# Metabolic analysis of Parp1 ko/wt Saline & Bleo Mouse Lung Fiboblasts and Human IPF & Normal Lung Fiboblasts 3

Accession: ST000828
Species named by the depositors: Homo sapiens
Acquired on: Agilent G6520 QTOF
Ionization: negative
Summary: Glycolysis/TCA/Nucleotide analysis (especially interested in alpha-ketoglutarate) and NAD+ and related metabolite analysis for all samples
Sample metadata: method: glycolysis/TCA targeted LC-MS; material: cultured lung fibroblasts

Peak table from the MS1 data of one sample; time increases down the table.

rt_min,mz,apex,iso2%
30.06,177.040,7.0e2,-
30.06,116.927,6.8e2,-
30.07,281.248,1.3e3,-
30.07,314.912,6.8e2,-
30.07,339.030,4.8e2,-
30.09,199.169,9.7e2,-
30.09,130.085,8.0e2,-
30.09,982.301,5.7e2,-
30.09,113.021,4.7e2,-
30.11,271.155,5.3e2,-
30.12,150.933,7.1e2,-
30.12,196.905,5.3e2,-
30.12,350.860,5.2e2,-
30.12,151.052,5.2e2,-
30.14,709.947,5.5e2,-
30.16,314.907,7.0e2,-
30.17,195.905,6.6e2,-
30.17,269.243,6.4e2,-
30.17,897.023,4.7e2,-
30.19,1005.971,1.3e3,-
30.19,211.930,6.4e2,-
30.19,1036.066,5.0e2,-
30.21,177.037,7.1e2,-
30.22,305.018,5.7e2,-
30.22,155.946,5.1e2,-
30.22,276.933,4.9e2,-
30.24,265.147,7.6e2,-
30.24,257.241,6.6e2,-
30.25,263.049,7.4e2,-
30.25,352.856,6.2e2,-
30.25,351.218,4.9e2,-
30.27,248.041,1.0e3,-
30.27,325.015,8.6e2,-
30.27,174.988,8.0e2,-
30.27,709.936,4.9e2,-
30.29,151.053,4.9e2,-
30.29,311.910,4.8e2,-
30.30,330.919,1.1e3,-
30.30,325.182,6.8e2,-
30.32,177.040,8.5e2,-
30.32,212.927,6.0e2,-
30.32,176.890,5.2e2,-
30.32,271.087,5.2e2,-
30.34,796.023,6.7e2,-
30.34,608.602,6.5e2,-
30.34,299.001,5.7e2,-
30.35,223.024,5.8e2,-
30.35,138.018,5.2e2,-
30.35,357.929,4.8e2,-
30.37,449.097,5.6e2,-
30.39,257.240,5.5e2,-
30.40,176.986,7.9e2,-
30.40,897.012,6.1e2,-
30.42,299.004,6.7e2,-
30.44,271.158,7.0e2,-
30.44,259.920,5.5e2,-
30.45,253.218,7.5e2,-
30.45,116.074,5.5e2,-
30.45,271.083,5.5e2,-
30.47,173.955,7.7e2,-
30.47,249.975,6.4e2,-
30.49,235.178,1.2e3,-
30.49,129.089,6.5e2,-
30.50,314.906,6.4e2,-
30.50,305.023,6.3e2,-
30.50,999.010,5.6e2,-
30.50,364.890,4.8e2,-
30.52,325.179,6.6e2,-
30.52,274.052,5.5e2,-
30.52,357.927,5.2e2,-
30.52,113.020,4.9e2,-
30.52,960.975,4.7e2,-
30.54,265.147,7.4e2,-
30.55,263.054,9.5e2,-
30.55,386.817,5.2e2,-
30.55,897.031,4.9e2,-
30.57,195.905,1.0e3,-
30.57,715.970,5.0e2,-
30.57,1079.997,5.0e2,-
30.60,234.002,5.1e2,-
30.62,196.902,4.9e2,-
30.64,248.041,1.1e3,-
30.65,274.048,5.7e2,-
30.65,999.025,4.7e2,-
30.67,269.243,6.4e2,-
30.67,339.026,4.7e2,-
30.70,116.071,5.1e2,-
30.74,177.040,8.4e2,-
30.75,235.180,1.3e3,-
30.75,171.101,1.0e3,-
30.75,195.030,9.1e2,-
30.75,225.078,5.1e2,-
30.77,195.904,5.7e2,-
30.77,325.180,5.3e2,-
30.77,155.946,5.2e2,-
30.77,185.154,5.2e2,-
30.77,176.896,4.7e2,-
30.79,211.063,6.8e2,-
30.79,279.230,4.7e2,-
30.80,173.957,1.1e3,-
